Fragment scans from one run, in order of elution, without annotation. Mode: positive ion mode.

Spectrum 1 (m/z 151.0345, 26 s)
mass	68.9816	69.0249	91.0886
height	100.0	15.5	8.4

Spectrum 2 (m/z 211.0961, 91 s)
mass	211.0929	57.0321	107.0864	123.1161	123.0243	158.9951	142.0757	193.1238	123.0354	169.1027	165.9943	194.0084	207.1572	194.1886	57.0671
height	100.0	36.0	12.7	8.1	5.6	5.5	5.2	2.7	1.9	1.8	1.7	1.6	1.4	1.4	1.1

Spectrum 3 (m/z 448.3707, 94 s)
mass	311.1360	253.0704	252.0624	312.1398	193.0484	252.1226	59.0725
height	100.0	27.7	14.7	5.8	5.3	4.8	4.7

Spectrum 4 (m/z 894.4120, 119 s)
mass	279.1223	235.0965	456.2220	296.1486	379.1754	894.4096	251.1262
height	100.0	14.7	10.5	8.1	5.1	3.8	3.2

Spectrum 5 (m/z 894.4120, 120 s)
mass	251.1276	279.1223	233.1171	235.0961	215.1064	191.1058	145.1006	173.0961	261.1113	127.0745	190.0989	217.0853	205.1208	243.1019	187.1109	280.1259	163.1113	171.0787
height	100.0	79.9	67.5	50.7	20.1	19.8	12.5	10.4	8.8	7.9	7.9	7.3	6.7	6.5	5.6	4.8	4.5	4.4

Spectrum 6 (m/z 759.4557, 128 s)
mass	759.4570	335.2189	399.2039	447.1617	383.2473	391.2061	750.7408	399.3622	603.2007	754.8734	399.1419	400.2147	399.2710	546.1825	335.3428	447.8458	398.0473	335.1854
height	100.0	17.6	10.8	6.2	1.4	1.2	1.1	1.1	1.1	1.0	1.0	1.0	0.9	0.8	0.6	0.6	0.6	0.6

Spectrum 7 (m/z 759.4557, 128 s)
mass	399.2054	759.4564	335.2198	383.2376	447.1635	399.1405
height	100.0	92.8	36.4	4.8	4.2	3.8

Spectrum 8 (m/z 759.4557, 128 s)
mass	399.2049	325.1688	335.2194	400.2086	307.1580
height	100.0	19.3	15.0	6.0	4.3

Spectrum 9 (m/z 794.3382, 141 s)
mass	269.1167	283.1326	357.1322	329.1379	311.1263	255.1365	225.1274	241.1210	197.1318	251.1056	223.1111	297.1125	315.1224	301.1422	361.1648	257.1520	285.1482	209.0948
height	100.0	85.2	68.4	50.5	38.8	32.3	31.7	28.1	27.6	24.7	20.0	16.5	15.8	15.4	13.3	10.7	10.5	10.4

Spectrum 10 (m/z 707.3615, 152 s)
mass	285.1487	313.1427	314.1467	286.1508	269.1172	239.1432	197.1324	267.1377	240.1462	270.1197	211.1483	199.1484	268.1418	271.1320	271.1686	299.1639	300.1669	212.1521
height	100.0	98.0	90.1	89.4	65.7	64.6	56.7	51.1	47.1	45.2	41.7	38.8	38.5	33.2	32.4	30.6	30.5	28.2

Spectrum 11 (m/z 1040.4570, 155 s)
mass	532.2242	531.2205	371.1462	372.1506	1040.4534	195.0777
height	100.0	95.7	16.0	8.4	6.1	3.6

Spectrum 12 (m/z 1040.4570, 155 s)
mass	371.1464	372.1502	195.0779	532.2237	531.2202	196.0814	111.0415	111.0052	283.0939	471.1985	472.2018	239.1039	283.1285	173.0958	431.1673	327.1563	432.1709	213.0883
height	100.0	59.1	59.0	20.2	18.9	17.7	17.1	12.5	10.9	10.6	9.7	8.6	5.2	4.2	4.1	4.0	3.8	3.7

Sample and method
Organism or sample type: Thapsia garganica
Preparation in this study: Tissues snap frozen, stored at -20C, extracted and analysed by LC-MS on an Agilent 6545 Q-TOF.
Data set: Thapsia Chemical Defense
Keywords: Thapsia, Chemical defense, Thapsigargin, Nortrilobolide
